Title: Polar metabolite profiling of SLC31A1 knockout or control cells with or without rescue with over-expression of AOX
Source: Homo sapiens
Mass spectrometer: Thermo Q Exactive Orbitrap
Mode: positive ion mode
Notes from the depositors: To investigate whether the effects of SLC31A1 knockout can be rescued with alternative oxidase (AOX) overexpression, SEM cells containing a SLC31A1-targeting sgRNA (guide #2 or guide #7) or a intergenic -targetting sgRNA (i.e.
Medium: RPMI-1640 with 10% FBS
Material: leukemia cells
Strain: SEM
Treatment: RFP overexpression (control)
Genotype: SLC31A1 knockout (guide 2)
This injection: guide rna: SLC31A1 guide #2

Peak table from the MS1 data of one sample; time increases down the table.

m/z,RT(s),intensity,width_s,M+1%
383.117,599,5.7e4,9,-
233.065,600,3.1e5,12,-
630.066,600,1.4e5,18,-
88.112,600,1.1e5,121,-
322.123,600,1.0e5,28,-
324.058,600,1.0e5,9,-
177.066,600,6.6e4,39,-
421.334,600,6.6e4,78,-
422.128,600,6.3e4,33,-
172.060,600,6.2e4,41,-
141.066,600,5.5e4,126,-
145.061,600,5.1e4,39,-
279.090,600,5.0e4,62,-
190.200,600,4.7e4,27,-
75.100,600,4.0e4,12,-
325.075,602,2.3e5,26,-
276.090,602,2.1e5,30,-
757.081,602,1.9e5,15,-
615.149,602,1.6e5,13,-
199.181,602,1.2e5,497,-
115.123,602,9.5e4,215,-
268.129,602,7.4e4,68,-
371.059,602,6.6e4,45,-
134.118,602,6.4e4,20,-
362.082,602,6.2e4,19,-
388.144,602,5.7e4,33,-
166.058,602,4.9e4,7,-
281.098,602,4.6e4,23,-
324.091,603,3.0e5,54,-
129.018,603,2.3e5,27,-
414.076,603,1.5e5,12,-
351.042,603,1.1e5,14,-
381.041,603,8.2e4,24,-
490.139,603,7.7e4,15,-
366.071,603,6.5e4,15,-
366.083,603,5.4e4,14,-
390.063,603,4.7e4,20,-
338.118,605,3.1e5,62,-
231.011,605,3.0e5,14,-
386.118,605,1.8e5,14,-
658.025,605,9.8e4,14,-
318.080,605,7.4e4,24,-
232.101,605,6.9e4,23,-
425.092,605,5.3e4,54,-
439.019,606,1.2e5,11,-
164.055,606,9.2e4,17,-
447.072,606,8.5e4,57,-
359.069,606,8.2e4,15,-
418.096,606,6.4e4,88,-
360.092,606,5.8e4,12,-
170.045,606,3.9e4,21,-
249.045,608,2.6e5,14,-
379.133,608,8.8e4,33,-
206.066,608,7.8e4,60,-
595.112,608,7.6e4,17,-
259.056,608,5.1e4,18,-
461.015,608,5.0e4,12,-
349.134,608,5.0e4,9,-
270.058,608,4.7e4,6,-
412.107,608,4.5e4,17,-
125.038,608,3.9e4,9,-
128.071,608,3.7e4,17,-
248.076,609,3.6e5,20,-
444.134,609,1.9e5,59,-
358.097,609,1.6e5,47,-
363.053,609,1.5e5,18,-
246.061,609,1.4e5,41,-
353.107,609,1.2e5,35,-
290.098,609,9.4e4,51,-
235.092,609,6.5e4,23,-
310.124,609,6.3e4,15,-
187.071,609,5.7e4,12,-
140.126,609,4.9e4,36,-
584.144,609,3.8e4,12,-
374.106,609,3.5e4,17,-
137.046,611,3.0e5,12,-
173.201,611,2.2e5,531,-
277.139,611,1.4e5,9,-
204.050,611,1.3e5,14,-
183.124,611,8.8e4,92,-
422.140,611,7.4e4,44,-
371.034,611,5.9e4,9,-
455.102,611,5.1e4,23,-
132.102,611,4.4e4,33,-
201.051,611,3.8e4,9,-
136.022,611,3.7e4,18,-
262.103,612,1.3e5,32,-
401.070,612,1.2e5,18,-
236.076,612,1.0e5,51,-
209.003,612,8.7e4,23,-
250.056,612,4.6e4,17,-
202.180,612,4.3e4,27,-
182.165,612,4.0e4,24,-
171.186,612,3.7e4,18,-
252.993,612,3.3e4,9,-
171.040,614,6.2e4,53,-
529.082,614,4.9e4,27,-
434.092,614,4.2e4,8,-
143.045,614,3.2e4,12,-
232.140,614,3.2e4,11,-
